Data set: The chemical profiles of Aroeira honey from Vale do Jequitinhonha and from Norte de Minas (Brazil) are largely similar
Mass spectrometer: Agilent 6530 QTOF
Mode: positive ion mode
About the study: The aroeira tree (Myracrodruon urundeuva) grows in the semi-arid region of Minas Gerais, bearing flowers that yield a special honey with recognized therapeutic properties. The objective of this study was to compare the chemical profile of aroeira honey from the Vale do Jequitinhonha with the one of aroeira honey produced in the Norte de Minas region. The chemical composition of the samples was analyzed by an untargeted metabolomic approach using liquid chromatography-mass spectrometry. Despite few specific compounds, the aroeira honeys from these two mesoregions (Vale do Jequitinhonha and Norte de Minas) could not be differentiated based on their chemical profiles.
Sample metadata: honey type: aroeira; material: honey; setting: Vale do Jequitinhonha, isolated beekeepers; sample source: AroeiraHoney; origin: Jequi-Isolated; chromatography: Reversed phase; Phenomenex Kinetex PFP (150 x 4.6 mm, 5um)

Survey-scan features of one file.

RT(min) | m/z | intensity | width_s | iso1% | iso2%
11.74 | 111.009 | 1.0e3 | 10 | - | -
11.74 | 144.099 | 9.7e2 | 7 | - | -
11.74 | 305.157 | 1.4e3 | 12 | - | -
11.74 | 127.071 | 1.0e3 | 2 | - | -
11.75 | 291.196 | 2.6e3 | 3 | - | -
11.75 | 369.062 | 1.9e3 | 22 | - | -
11.75 | 331.173 | 1.5e3 | 14 | - | -
11.75 | 446.797 | 1.4e3 | 38 | - | -
11.75 | 151.113 | 1.1e3 | 3 | - | -
11.75 | 239.127 | 1.0e3 | 4 | - | -
11.75 | 394.297 | 9.5e2 | 3 | - | -
11.76 | 311.106 | 1.8e3 | 7 | - | -
11.76 | 142.122 | 1.6e3 | 7 | - | -
11.76 | 198.126 | 1.3e3 | 35 | - | -
11.76 | 344.150 | 1.1e3 | 6 | - | -
11.76 | 299.156 | 1.1e3 | 4 | - | -
11.76 | 336.106 | 9.7e2 | 6 | - | -
11.77 | 379.108 | 2.5e3 | 4 | - | -
11.77 | 105.041 | 1.4e3 | 5 | - | -
11.77 | 186.147 | 1.3e3 | 11 | - | -
11.77 | 685.359 | 1.3e3 | 5 | - | -
11.77 | 207.100 | 1.2e3 | 10 | - | -
11.77 | 355.173 | 1.1e3 | 8 | - | -
11.77 | 255.118 | 1.1e3 | 10 | - | -
11.77 | 289.151 | 1.1e3 | 3 | - | -
11.77 | 221.117 | 9.8e2 | 10 | - | -
11.77 | 123.044 | 9.4e2 | 3 | - | -
11.78 | 288.978 | 3.5e3 | 4 | - | -
11.78 | 291.194 | 3.4e3 | 8 | 28 | -
11.78 | 495.096 | 2.9e3 | 3 | - | -
11.78 | 175.024 | 2.6e3 | 4 | - | -
11.78 | 249.042 | 2.4e3 | 4 | - | -
11.78 | 363.122 | 2.3e3 | 4 | - | -
11.78 | 221.028 | 2.0e3 | 3 | - | -
11.78 | 194.973 | 1.9e3 | 4 | - | -
11.78 | 217.051 | 1.7e3 | 5 | - | -
11.78 | 194.992 | 1.7e3 | 4 | - | -
11.78 | 235.060 | 1.6e3 | 3 | - | -
11.78 | 217.106 | 1.5e3 | 19 | - | -
11.78 | 371.064 | 1.3e3 | 2 | - | -
11.78 | 311.137 | 1.3e3 | 10 | - | -
11.78 | 218.046 | 1.2e3 | 3 | - | -
11.78 | 361.150 | 1.1e3 | 4 | - | -
11.78 | 146.097 | 1.1e3 | 5 | - | -
11.78 | 361.213 | 1.1e3 | 6 | - | -
11.78 | 384.192 | 1.1e3 | 4 | - | -
11.78 | 427.102 | 1.1e3 | 5 | - | -
11.78 | 236.063 | 9.7e2 | 5 | - | -
11.79 | 321.123 | 3.7e3 | 5 | - | -
11.79 | 309.128 | 3.4e3 | 4 | - | -
11.79 | 107.049 | 2.9e3 | 5 | - | -
11.79 | 369.150 | 2.3e3 | 7 | - | -
11.79 | 469.151 | 2.3e3 | 4 | - | -
11.79 | 331.110 | 1.7e3 | 3 | - | -
11.79 | 198.148 | 1.3e3 | 5 | - | -
11.79 | 251.126 | 1.2e3 | 11 | - | -
11.79 | 176.083 | 1.2e3 | 5 | - | -
11.79 | 248.960 | 1.2e3 | 4 | - | -
11.79 | 275.120 | 1.1e3 | 7 | - | -
11.79 | 335.141 | 1.1e3 | 4 | - | -
11.79 | 346.156 | 1.1e3 | 3 | - | -
11.79 | 361.219 | 1.1e3 | 7 | - | -
11.79 | 133.101 | 1.0e3 | 12 | - | -
11.79 | 306.101 | 1.0e3 | 3 | - | -
11.79 | 363.161 | 1.0e3 | 5 | - | -
11.79 | 249.110 | 9.5e2 | 11 | - | -
11.79 | 225.110 | 9.5e2 | 8 | - | -
11.79 | 273.002 | 9.5e2 | 3 | - | -
11.79 | 262.237 | 3.1e3 | 5 | - | -
11.79 | 289.100 | 2.9e3 | 6 | - | -
11.79 | 237.110 | 2.6e3 | 5 | - | -
11.79 | 150.110 | 1.7e3 | 11 | - | -
11.79 | 270.116 | 1.5e3 | 7 | - | -
11.79 | 310.132 | 1.3e3 | 4 | - | -
11.79 | 179.106 | 1.3e3 | 10 | - | -
11.79 | 108.054 | 1.1e3 | 3 | - | -
11.79 | 362.102 | 9.7e2 | 5 | - | -
11.79 | 279.114 | 9.6e2 | 7 | - | -
11.79 | 223.099 | 9.5e2 | 4 | - | -
11.79 | 331.167 | 9.4e2 | 4 | - | -
11.80 | 209.116 | 3.5e3 | 5 | - | -
11.80 | 111.044 | 2.8e3 | 5 | - | -
11.80 | 246.206 | 2.7e3 | 7 | - | -
11.80 | 153.128 | 2.4e3 | 4 | - | -
11.80 | 181.122 | 2.3e3 | 5 | - | -
11.80 | 253.104 | 1.6e3 | 5 | - | -
11.80 | 352.095 | 1.6e3 | 5 | - | -
11.80 | 281.043 | 1.5e3 | 13 | - | -
11.80 | 121.099 | 1.5e3 | 7 | - | -
11.80 | 271.114 | 1.4e3 | 10 | - | -
11.80 | 305.065 | 1.3e3 | 5 | - | -
11.80 | 195.099 | 1.3e3 | 5 | - | -
11.80 | 355.166 | 1.2e3 | 4 | - | -
11.80 | 269.064 | 1.2e3 | 4 | - | -
11.80 | 104.106 | 1.1e3 | 4 | - | -
11.80 | 373.181 | 1.1e3 | 4 | - | -
11.80 | 442.177 | 1.1e3 | 5 | - | -
11.80 | 354.175 | 1.0e3 | 5 | - | -
11.80 | 235.096 | 9.9e2 | 7 | - | -
11.80 | 371.156 | 9.3e2 | 4 | - | -
11.81 | 191.106 | 3.8e3 | 6 | - | -
11.81 | 348.086 | 2.4e3 | 12 | - | -
11.81 | 163.112 | 2.0e3 | 4 | - | -
11.81 | 353.305 | 1.4e3 | 8 | - | -
11.81 | 162.110 | 1.3e3 | 4 | - | -
11.81 | 305.157 | 1.2e3 | 6 | - | -
11.81 | 210.148 | 1.1e3 | 4 | - | -
11.81 | 425.215 | 1.1e3 | 7 | - | -
11.81 | 312.121 | 9.5e2 | 5 | - | -
11.82 | 315.106 | 2.4e3 | 6 | - | -
11.82 | 243.155 | 2.2e3 | 9 | - | -
11.82 | 149.096 | 1.6e3 | 11 | - | -
11.82 | 265.022 | 1.6e3 | 15 | - | -
11.82 | 283.114 | 1.2e3 | 4 | - | -
11.82 | 207.030 | 1.0e3 | 12 | - | -
11.83 | 316.117 | 3.2e3 | 4 | - | -
11.83 | 315.108 | 2.9e3 | 7 | - | -
11.83 | 382.148 | 1.5e3 | 15 | - | -
11.83 | 264.101 | 1.4e3 | 4 | - | -
11.83 | 317.154 | 1.2e3 | 7 | - | -
11.83 | 297.030 | 1.1e3 | 3 | - | -
11.83 | 136.021 | 1.0e3 | 11 | - | -
11.83 | 146.061 | 1.0e3 | 15 | - | -
11.84 | 445.796 | 3.2e3 | 125 | - | -
11.84 | 317.120 | 1.7e3 | 4 | - | -
11.84 | 150.121 | 1.7e3 | 6 | - | -
11.84 | 299.089 | 1.3e3 | 6 | - | -
11.84 | 233.077 | 1.2e3 | 11 | - | -
11.84 | 215.122 | 9.8e2 | 3 | - | -
11.84 | 239.091 | 9.4e2 | 9 | - | -
11.85 | 428.230 | 2.7e3 | 5 | 47 | -
11.85 | 243.158 | 1.6e3 | 6 | - | -
11.85 | 273.173 | 1.3e3 | 12 | - | -
11.85 | 151.075 | 1.1e3 | 7 | - | -
11.85 | 412.175 | 1.9e3 | 4 | - | -
11.85 | 143.060 | 1.4e3 | 12 | - | -
11.85 | 234.147 | 1.1e3 | 14 | - | -
11.85 | 454.204 | 1.1e3 | 5 | - | -
11.85 | 133.062 | 9.4e2 | 4 | - | -
11.86 | 253.141 | 2.9e3 | 5 | - | -
11.86 | 270.147 | 1.3e3 | 5 | - | -
11.86 | 449.790 | 1.2e3 | 26 | - | -
11.86 | 341.266 | 9.3e2 | 14 | - | -
11.87 | 213.148 | 2.6e3 | 6 | - | -
11.87 | 441.802 | 1.3e3 | 22 | - | -
11.87 | 167.106 | 1.1e3 | 14 | - | -
11.87 | 576.321 | 1.1e3 | 5 | - | -
11.87 | 349.115 | 1.1e3 | 3 | - | -
11.87 | 243.120 | 9.5e2 | 5 | - | -
11.88 | 365.111 | 2.0e3 | 10 | - | -
11.88 | 421.075 | 1.4e3 | 4 | - | -
11.88 | 405.103 | 1.3e3 | 4 | - | -
11.88 | 127.073 | 1.1e3 | 12 | - | -
11.88 | 170.996 | 1.1e3 | 12 | - | -
11.88 | 124.039 | 9.4e2 | 5 | - | -
11.89 | 303.148 | 1.6e3 | 7 | - | -
11.89 | 228.104 | 1.4e3 | 4 | - | -
11.89 | 161.057 | 1.3e3 | 4 | - | -
11.89 | 405.168 | 1.1e3 | 7 | - | -
11.89 | 158.059 | 9.9e2 | 8 | - | -
11.90 | 337.118 | 2.0e3 | 6 | - | -
11.90 | 279.063 | 2.0e3 | 6 | - | -
11.90 | 427.144 | 1.2e3 | 4 | - | -
11.90 | 186.144 | 1.2e3 | 3 | - | -
11.90 | 293.128 | 3.8e3 | 5 | 31 | -
11.90 | 303.144 | 1.6e3 | 9 | - | -
11.90 | 201.018 | 1.5e3 | 6 | - | -
11.90 | 289.121 | 1.4e3 | 6 | - | -
11.90 | 223.094 | 1.2e3 | 19 | - | -
11.90 | 134.096 | 1.2e3 | 9 | - | -
11.90 | 441.176 | 1.1e3 | 5 | - | -
11.90 | 114.067 | 9.8e2 | 3 | - | -
11.90 | 136.076 | 9.6e2 | 5 | - | -
11.91 | 158.061 | 1.1e3 | 6 | - | -
11.91 | 110.071 | 9.9e2 | 4 | - | -
11.91 | 104.107 | 9.7e2 | 11 | - | -
11.91 | 311.107 | 9.4e2 | 4 | - | -
11.92 | 249.109 | 3.4e3 | 5 | - | -
11.92 | 455.183 | 1.8e3 | 11 | 39 | 39
11.92 | 421.206 | 1.0e3 | 8 | - | -
11.92 | 275.114 | 9.2e2 | 6 | - | -
11.93 | 159.083 | 2.1e3 | 22 | - | -
11.93 | 265.142 | 2.1e3 | 5 | - | -
11.93 | 361.099 | 1.2e3 | 15 | - | -
11.93 | 315.107 | 1.1e3 | 4 | - | -
11.93 | 207.099 | 1.0e3 | 10 | - | -
11.93 | 291.112 | 1.0e3 | 6 | - | -
11.93 | 396.183 | 9.3e2 | 5 | - | -
11.94 | 405.245 | 2.3e3 | 13 | - | -
11.94 | 265.145 | 2.0e3 | 5 | - | -
11.94 | 162.113 | 1.1e3 | 5 | - | -
11.94 | 363.167 | 1.0e3 | 5 | - | -
11.95 | 315.151 | 3.3e3 | 9 | 34 | -
11.95 | 109.076 | 2.1e3 | 3 | - | -
11.95 | 123.116 | 1.2e3 | 15 | - | -
11.95 | 311.136 | 1.1e3 | 8 | - | -
11.95 | 349.185 | 1.1e3 | 18 | - | -
11.95 | 443.798 | 1.0e3 | 21 | - | -
11.95 | 307.114 | 9.7e2 | 4 | - | -
11.95 | 220.111 | 2.7e3 | 3 | - | -
